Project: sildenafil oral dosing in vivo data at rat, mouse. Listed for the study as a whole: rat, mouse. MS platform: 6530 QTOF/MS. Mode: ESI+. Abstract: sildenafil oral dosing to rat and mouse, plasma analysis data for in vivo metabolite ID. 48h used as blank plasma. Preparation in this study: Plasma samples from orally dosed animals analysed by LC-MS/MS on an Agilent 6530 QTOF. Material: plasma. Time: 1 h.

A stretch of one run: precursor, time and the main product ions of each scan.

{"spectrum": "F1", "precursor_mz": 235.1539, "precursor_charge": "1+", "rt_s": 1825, "masses": [103.0543, 105.0718, 108.0788, 115.0534, 119.0836, 129.0730, 130.0757, 131.0553, 133.1023, 134.8919], "heights": [63, 93, 50, 46, 100, 52, 47, 40, 50, 99]}

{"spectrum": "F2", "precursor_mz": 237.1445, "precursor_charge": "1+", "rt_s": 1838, "masses": [105.0667, 110.0973, 115.0538, 116.9922, 120.9535, 123.0157, 123.0815, 136.0810, 152.0622, 168.0451], "heights": [100, 71, 39, 55, 57, 37, 56, 44, 84, 44]}

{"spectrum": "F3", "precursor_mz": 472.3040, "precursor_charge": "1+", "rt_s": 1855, "masses": [111.0788, 133.0962, 149.1283, 240.1587, 321.2580, 381.2264, 395.2644, 410.2601, 438.2551, 472.3087], "heights": [63, 51, 52, 54, 100, 59, 65, 64, 87, 74]}

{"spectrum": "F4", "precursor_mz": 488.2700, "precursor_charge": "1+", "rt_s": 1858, "masses": [113.0584, 125.0900, 161.1346, 233.1168, 370.2445, 408.2591, 426.2784, 452.2514, 470.2479, 488.2628], "heights": [34, 25, 22, 30, 26, 100, 31, 35, 28, 46]}

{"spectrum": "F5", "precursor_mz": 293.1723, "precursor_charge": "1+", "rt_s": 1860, "masses": [102.0354, 105.0679, 115.0515, 119.0839, 121.0617, 123.0741, 131.0850, 136.9335, 141.0098, 157.0993], "heights": [55, 96, 52, 49, 56, 100, 46, 51, 53, 50]}

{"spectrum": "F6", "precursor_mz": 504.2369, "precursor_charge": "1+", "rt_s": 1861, "masses": [101.0651, 105.0680, 119.0831, 121.0921, 125.0945, 129.1043, 305.0872, 311.1462, 406.1814, 424.2180], "heights": [52, 46, 87, 41, 44, 100, 48, 46, 52, 82]}

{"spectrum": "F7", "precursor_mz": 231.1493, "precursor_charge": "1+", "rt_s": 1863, "masses": [103.0557, 107.0726, 110.9841, 118.0671, 121.0873, 124.0784, 130.0590, 131.0693, 134.0910, 146.9563], "heights": [43, 51, 71, 67, 48, 45, 82, 58, 85, 100]}

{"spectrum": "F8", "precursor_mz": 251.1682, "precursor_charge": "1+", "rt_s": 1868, "masses": [102.0424, 103.0532, 104.0019, 105.0686, 107.0885, 109.0616, 119.0826, 121.1054, 144.0762, 151.0480], "heights": [32, 29, 24, 100, 23, 27, 50, 29, 32, 26]}

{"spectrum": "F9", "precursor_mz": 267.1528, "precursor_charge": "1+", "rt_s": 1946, "masses": [105.0707, 107.0877, 109.0642, 116.9930, 119.0858, 121.0334, 123.0791, 139.0338, 139.0837, 153.1216], "heights": [69, 51, 54, 30, 30, 32, 100, 36, 25, 41]}

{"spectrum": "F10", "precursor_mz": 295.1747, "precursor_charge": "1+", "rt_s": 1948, "masses": [107.0863, 109.0611, 109.1006, 111.0756, 123.0513, 123.0781, 128.0568, 129.0670, 131.0825, 166.0623], "heights": [100, 97, 88, 54, 80, 83, 72, 82, 63, 47]}

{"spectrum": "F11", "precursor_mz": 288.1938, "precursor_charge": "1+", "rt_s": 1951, "masses": [100.9258, 101.0136, 107.0840, 109.0982, 111.0740, 114.9464, 123.0817, 135.1064, 144.9160, 188.9012], "heights": [100, 60, 76, 84, 50, 59, 63, 54, 74, 54]}

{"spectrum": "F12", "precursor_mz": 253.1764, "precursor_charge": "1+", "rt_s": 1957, "masses": [105.0703, 116.9992, 119.0882, 121.1029, 122.0648, 131.0890, 144.0922, 144.9585, 149.1307, 172.9546], "heights": [72, 40, 41, 29, 26, 33, 23, 100, 25, 76]}

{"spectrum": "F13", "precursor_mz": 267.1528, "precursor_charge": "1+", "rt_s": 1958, "masses": [105.0683, 107.0482, 109.0607, 116.9926, 119.0865, 121.0990, 123.0810, 123.1097, 130.0818, 135.0840], "heights": [76, 23, 28, 47, 26, 37, 100, 48, 30, 24]}

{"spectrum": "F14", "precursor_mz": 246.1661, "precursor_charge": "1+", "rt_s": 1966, "masses": [100.9288, 107.0816, 109.0638, 110.1053, 119.0909, 121.0637, 123.1136, 130.0586, 142.0723, 142.8753], "heights": [56, 100, 87, 35, 39, 51, 79, 35, 35, 38]}

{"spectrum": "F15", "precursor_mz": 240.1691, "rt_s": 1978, "masses": [100.9272, 105.0694, 110.0918, 111.0976, 113.9667, 119.0097, 119.0925, 120.9543, 123.0837, 155.1155], "heights": [50, 99, 100, 51, 97, 44, 36, 44, 42, 90]}

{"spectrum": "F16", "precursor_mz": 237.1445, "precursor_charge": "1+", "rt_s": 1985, "masses": [102.0407, 105.0278, 105.0693, 106.0749, 110.0650, 116.9982, 121.0663, 123.0773, 139.0526, 166.0644], "heights": [51, 38, 100, 67, 46, 37, 53, 51, 47, 34]}

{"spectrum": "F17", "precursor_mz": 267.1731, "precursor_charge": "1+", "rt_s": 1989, "masses": [105.0683, 107.0807, 109.0955, 113.0579, 119.0849, 123.0770, 136.0850, 149.0996, 161.0897, 213.1431], "heights": [100, 37, 37, 41, 65, 91, 32, 41, 34, 54]}

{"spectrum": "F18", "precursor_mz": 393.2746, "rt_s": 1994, "masses": [107.0832, 109.0625, 109.0996, 123.0557, 124.0539, 135.0929, 174.9968, 183.1261, 189.1151, 196.1106], "heights": [7, 7, 8, 100, 20, 11, 9, 6, 8, 6]}

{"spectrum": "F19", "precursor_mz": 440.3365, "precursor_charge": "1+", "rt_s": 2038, "masses": [107.0849, 119.0830, 121.1014, 123.0785, 123.1115, 131.0865, 135.0792, 135.1133, 145.0968, 184.0728], "heights": [84, 84, 68, 100, 63, 70, 63, 65, 80, 63]}

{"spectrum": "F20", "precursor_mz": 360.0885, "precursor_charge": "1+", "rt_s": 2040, "masses": [125.1074, 126.0959, 144.9606, 146.9577, 172.9555, 173.9591, 174.9525, 175.9562], "heights": [25, 7, 13, 9, 100, 8, 66, 4]}

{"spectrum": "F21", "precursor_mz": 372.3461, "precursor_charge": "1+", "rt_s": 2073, "masses": [101.0593, 107.0829, 109.1018, 119.0859, 123.1152, 186.9686, 269.2673, 283.2635, 284.2665, 285.2690], "heights": [6, 3, 14, 4, 3, 5, 6, 100, 24, 3]}

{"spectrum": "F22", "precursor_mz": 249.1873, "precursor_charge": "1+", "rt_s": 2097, "masses": [103.0532, 105.0684, 107.0502, 115.0567, 117.0686, 118.0378, 118.0777, 119.0819, 133.0662, 161.0889], "heights": [24, 36, 16, 18, 77, 15, 14, 13, 100, 17]}

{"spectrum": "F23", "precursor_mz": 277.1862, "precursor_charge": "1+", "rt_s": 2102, "masses": [105.0692, 107.0842, 109.0633, 119.0848, 121.0303, 121.0883, 133.1032, 137.0626, 149.0235, 161.0950], "heights": [29, 8, 7, 8, 45, 7, 7, 5, 100, 23]}

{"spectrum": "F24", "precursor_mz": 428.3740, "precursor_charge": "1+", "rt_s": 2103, "masses": [107.0918, 109.1015, 123.1186, 129.0799, 137.0974, 144.1031, 165.0894, 165.1227, 311.2941, 312.2980], "heights": [4, 10, 5, 7, 3, 49, 5, 3, 100, 21]}

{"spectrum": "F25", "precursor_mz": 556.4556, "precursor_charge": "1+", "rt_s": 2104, "masses": [104.1089, 109.1014, 135.1133, 199.1326, 199.2546, 200.1362, 201.1362, 283.2635, 284.2645, 285.2676], "heights": [4, 18, 2, 72, 3, 9, 2, 100, 22, 3]}

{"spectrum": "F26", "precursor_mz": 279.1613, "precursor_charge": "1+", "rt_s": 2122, "masses": [121.0284, 122.0317, 149.0232, 150.0271], "heights": [48, 4, 100, 11]}

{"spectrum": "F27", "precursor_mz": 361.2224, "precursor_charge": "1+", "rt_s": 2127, "masses": [111.0078, 111.0889, 112.0101, 129.0176, 129.1166, 130.0217, 131.0917, 139.0022, 140.0010, 174.9535], "heights": [100, 4, 9, 72, 3, 5, 3, 33, 3, 5]}

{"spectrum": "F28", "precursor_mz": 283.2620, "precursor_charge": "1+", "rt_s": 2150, "masses": [105.0653, 107.0824, 116.0576, 121.1035, 124.0802, 131.0798, 133.8913, 135.1109, 177.9243, 186.0752], "heights": [100, 80, 29, 55, 28, 39, 49, 42, 40, 37]}

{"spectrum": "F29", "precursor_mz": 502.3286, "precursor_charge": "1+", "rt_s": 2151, "masses": [101.0614, 104.1062, 105.0694, 107.0823, 109.1019, 125.0007, 163.0134, 166.0588, 181.0285, 184.0750], "heights": [9, 22, 11, 11, 19, 64, 100, 30, 10, 13]}

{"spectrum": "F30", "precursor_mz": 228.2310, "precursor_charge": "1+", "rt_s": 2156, "masses": [105.0734, 107.0839, 109.0693, 109.0993, 111.0757, 117.0671, 137.0917, 142.0795, 144.0804, 171.0982], "heights": [100, 43, 31, 56, 54, 26, 35, 34, 95, 51]}

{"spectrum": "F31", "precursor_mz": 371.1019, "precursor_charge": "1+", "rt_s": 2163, "masses": [133.0157, 147.0625, 248.9874, 250.9682, 251.9666, 252.9682, 265.0188, 267.0019, 268.0022, 281.0535], "heights": [18, 10, 25, 100, 26, 15, 26, 42, 15, 9]}

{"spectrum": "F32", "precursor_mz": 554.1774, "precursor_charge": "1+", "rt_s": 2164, "masses": [207.0324, 208.0332, 223.0614, 266.9999, 268.0001, 268.9965, 281.0511, 282.0531, 283.0507, 355.0693], "heights": [100, 25, 36, 86, 24, 16, 73, 21, 12, 14]}

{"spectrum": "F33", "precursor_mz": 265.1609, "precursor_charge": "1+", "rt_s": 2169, "masses": [103.0527, 105.0678, 106.0754, 119.0828, 131.0493, 132.0542, 153.0650, 157.0629, 158.0582, 178.9639], "heights": [26, 10, 5, 4, 100, 16, 5, 12, 4, 10]}

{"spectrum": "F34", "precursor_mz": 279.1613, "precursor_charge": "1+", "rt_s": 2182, "masses": [105.0691, 107.0870, 109.0968, 118.9251, 121.0293, 123.0787, 144.0855, 149.0221, 149.1308, 150.0249], "heights": [5, 4, 5, 3, 44, 4, 4, 100, 3, 14]}

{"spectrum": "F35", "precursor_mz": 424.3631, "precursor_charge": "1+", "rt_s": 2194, "masses": [101.0581, 104.1120, 109.1036, 111.0390, 124.9996, 133.0895, 145.1055, 149.0308, 157.1005, 343.1964], "heights": [47, 36, 36, 48, 100, 63, 38, 46, 34, 57]}

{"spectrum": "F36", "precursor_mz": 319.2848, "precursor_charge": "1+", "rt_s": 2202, "masses": [107.0758, 111.0708, 123.0813, 124.9984, 132.0942, 135.0471, 147.1510, 161.0983, 204.1780, 236.2713], "heights": [100, 43, 63, 69, 99, 43, 52, 46, 66, 44]}

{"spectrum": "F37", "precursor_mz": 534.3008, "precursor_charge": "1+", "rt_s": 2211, "masses": [101.0575, 104.1071, 105.1103, 121.1019, 123.1221, 125.0004, 131.0836, 147.0692, 184.0720, 281.0545], "heights": [3, 100, 10, 4, 3, 10, 4, 4, 25, 8]}

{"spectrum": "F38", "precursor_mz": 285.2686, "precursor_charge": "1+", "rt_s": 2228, "masses": [104.1062, 112.9918, 118.9219, 124.9965, 135.9220, 136.9296, 162.9416, 163.9514, 166.0547, 184.0741], "heights": [100, 25, 66, 21, 46, 45, 36, 20, 21, 21]}

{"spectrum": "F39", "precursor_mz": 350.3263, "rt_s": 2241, "masses": [109.0918, 119.0890, 123.0505, 124.9984, 125.0303, 161.0234, 162.8713, 162.9407, 184.0741, 265.2617], "heights": [29, 23, 28, 100, 26, 25, 25, 54, 76, 30]}

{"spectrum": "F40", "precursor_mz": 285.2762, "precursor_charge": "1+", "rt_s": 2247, "masses": [104.1058, 105.0687, 112.9941, 118.9197, 124.9993, 151.9084, 158.0936, 162.9458, 177.9201, 182.1012], "heights": [100, 36, 46, 62, 36, 38, 44, 50, 52, 39]}

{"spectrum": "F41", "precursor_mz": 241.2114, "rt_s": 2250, "masses": [105.0668, 109.9700, 110.0910, 111.0976, 112.9556, 123.0789, 124.0187, 155.1172, 156.0723, 174.0240], "heights": [40, 23, 26, 46, 37, 100, 25, 46, 49, 25]}

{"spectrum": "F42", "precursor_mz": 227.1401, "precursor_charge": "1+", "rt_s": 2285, "masses": [100.1088, 100.9480, 104.9559, 109.0623, 117.0733, 120.9577, 122.9770, 123.0763, 129.0570, 133.0964], "heights": [69, 100, 39, 54, 46, 65, 38, 85, 42, 69]}

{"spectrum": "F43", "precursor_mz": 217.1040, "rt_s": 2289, "masses": [102.9339, 104.9874, 118.0622, 121.0782, 123.0826, 133.9234, 141.0694, 143.0598, 173.1086, 191.0633], "heights": [75, 62, 62, 100, 71, 96, 57, 82, 69, 76]}

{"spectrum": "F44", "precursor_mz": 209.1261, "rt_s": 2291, "masses": [102.9974, 105.0304, 105.0709, 106.0183, 109.0957, 114.9983, 127.0479, 130.0667, 132.8961, 138.0923], "heights": [100, 45, 64, 28, 49, 48, 28, 27, 80, 30]}

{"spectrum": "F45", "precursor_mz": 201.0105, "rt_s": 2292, "masses": [101.9510, 104.0473, 113.9602, 129.0530, 130.9150, 134.8908, 138.0334, 140.9494, 145.0884, 146.8949], "heights": [100, 62, 58, 41, 40, 56, 44, 56, 56, 56]}

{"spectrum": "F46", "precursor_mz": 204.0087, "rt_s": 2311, "masses": [101.9729, 102.0323, 102.9952, 103.0431, 105.0250, 116.9938, 117.0672, 120.9714, 146.0914, 181.1445], "heights": [41, 100, 90, 21, 42, 61, 31, 32, 23, 38]}

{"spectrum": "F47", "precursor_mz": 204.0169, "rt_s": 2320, "masses": [101.0183, 101.9639, 102.9985, 103.9576, 113.9637, 114.9863, 117.0504, 151.0535, 153.8589, 160.1104], "heights": [76, 39, 42, 39, 44, 54, 35, 40, 37, 100]}

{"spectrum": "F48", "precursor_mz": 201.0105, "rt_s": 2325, "masses": [100.9391, 107.0865, 108.0410, 108.0949, 109.0583, 113.9613, 116.9732, 118.0629, 120.9554, 145.0827], "heights": [36, 76, 60, 23, 50, 100, 42, 24, 26, 25]}

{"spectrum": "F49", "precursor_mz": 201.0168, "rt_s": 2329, "masses": [100.9307, 100.9531, 101.9497, 106.9493, 114.9563, 118.0626, 118.9788, 127.0589, 130.0694, 146.0932], "heights": [100, 53, 26, 29, 65, 39, 45, 23, 35, 25]}

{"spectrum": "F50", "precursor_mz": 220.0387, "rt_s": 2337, "masses": [100.9328, 102.9957, 104.0592, 107.0504, 116.9842, 117.9876, 121.0885, 136.0628, 144.0902, 167.0808], "heights": [20, 55, 25, 100, 20, 19, 32, 22, 30, 18]}

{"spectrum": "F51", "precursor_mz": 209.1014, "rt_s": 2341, "masses": [102.9925, 104.0639, 104.0895, 105.0320, 107.0777, 107.9313, 108.0738, 128.0665, 130.8976, 136.9340], "heights": [86, 100, 46, 79, 45, 55, 67, 76, 47, 55]}

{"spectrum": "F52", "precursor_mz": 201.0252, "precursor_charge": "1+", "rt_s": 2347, "masses": [100.9450, 100.9672, 102.9268, 107.0684, 110.8981, 111.9629, 116.9645, 118.0658, 118.8777, 118.9185], "heights": [65, 52, 29, 33, 36, 78, 33, 100, 36, 41]}

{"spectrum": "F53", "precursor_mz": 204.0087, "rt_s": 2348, "masses": [109.0557, 116.0398, 117.0514, 118.0340, 128.0415, 131.0672, 132.9009, 144.0871, 146.0229, 149.0702], "heights": [60, 49, 99, 78, 47, 55, 63, 67, 100, 54]}

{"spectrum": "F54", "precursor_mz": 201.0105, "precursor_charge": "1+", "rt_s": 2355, "masses": [100.9293, 103.0468, 108.0409, 109.0714, 113.1293, 118.0591, 122.9425, 130.0581, 160.1108, 160.1350], "heights": [100, 87, 99, 86, 48, 91, 39, 74, 62, 40]}

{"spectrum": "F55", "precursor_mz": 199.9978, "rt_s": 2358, "masses": [110.0963, 114.9634, 120.9718, 122.0927, 124.8888, 130.0250, 130.1001, 138.0875, 140.9607, 142.0722], "heights": [29, 89, 30, 41, 32, 44, 35, 30, 44, 100]}

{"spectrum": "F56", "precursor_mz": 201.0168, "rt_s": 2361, "masses": [100.9312, 102.0296, 102.0791, 108.0468, 116.9634, 118.0609, 121.0384, 121.0601, 159.0973, 160.0910], "heights": [51, 38, 34, 43, 63, 56, 91, 59, 55, 100]}

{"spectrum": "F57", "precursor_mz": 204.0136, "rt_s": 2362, "masses": [100.9303, 105.0097, 106.0611, 118.0668, 120.9377, 145.0776, 151.0522, 160.1109, 162.0972, 177.0511], "heights": [100, 40, 28, 22, 34, 44, 22, 44, 22, 22]}

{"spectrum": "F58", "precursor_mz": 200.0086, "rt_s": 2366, "masses": [100.9314, 101.9294, 104.9604, 105.0536, 108.9559, 113.9642, 120.9700, 131.0728, 147.0899, 162.8358], "heights": [100, 27, 41, 21, 20, 64, 21, 23, 26, 39]}

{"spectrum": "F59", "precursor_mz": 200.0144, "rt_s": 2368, "masses": [100.9307, 100.9689, 102.9470, 113.9629, 114.9542, 116.0552, 116.9693, 122.9466, 132.0661, 136.9085], "heights": [100, 34, 19, 21, 43, 25, 24, 18, 39, 18]}

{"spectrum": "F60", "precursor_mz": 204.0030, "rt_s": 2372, "masses": [100.9314, 101.0153, 101.0361, 101.9476, 105.0724, 116.0213, 117.0485, 123.0480, 129.0086, 130.0337], "heights": [94, 70, 97, 48, 57, 100, 62, 71, 50, 61]}

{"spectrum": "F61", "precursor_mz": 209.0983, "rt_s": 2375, "masses": [104.0574, 105.0358, 105.0751, 107.0503, 108.0444, 125.0718, 132.0821, 134.8947, 144.0830, 150.0939], "heights": [100, 76, 24, 33, 54, 41, 25, 39, 25, 28]}

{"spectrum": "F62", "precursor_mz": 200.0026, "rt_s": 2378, "masses": [100.9351, 102.9457, 111.8957, 114.9820, 116.9765, 120.9587, 122.9379, 124.0704, 128.9868, 151.0938], "heights": [100, 34, 36, 58, 84, 27, 84, 29, 45, 28]}

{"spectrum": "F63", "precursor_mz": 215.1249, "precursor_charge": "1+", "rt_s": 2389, "masses": [114.0320, 116.9576, 118.9157, 120.9488, 132.0678, 133.9238, 146.0949, 156.8975, 172.0578, 180.9124], "heights": [85, 64, 80, 72, 69, 93, 100, 64, 67, 76]}
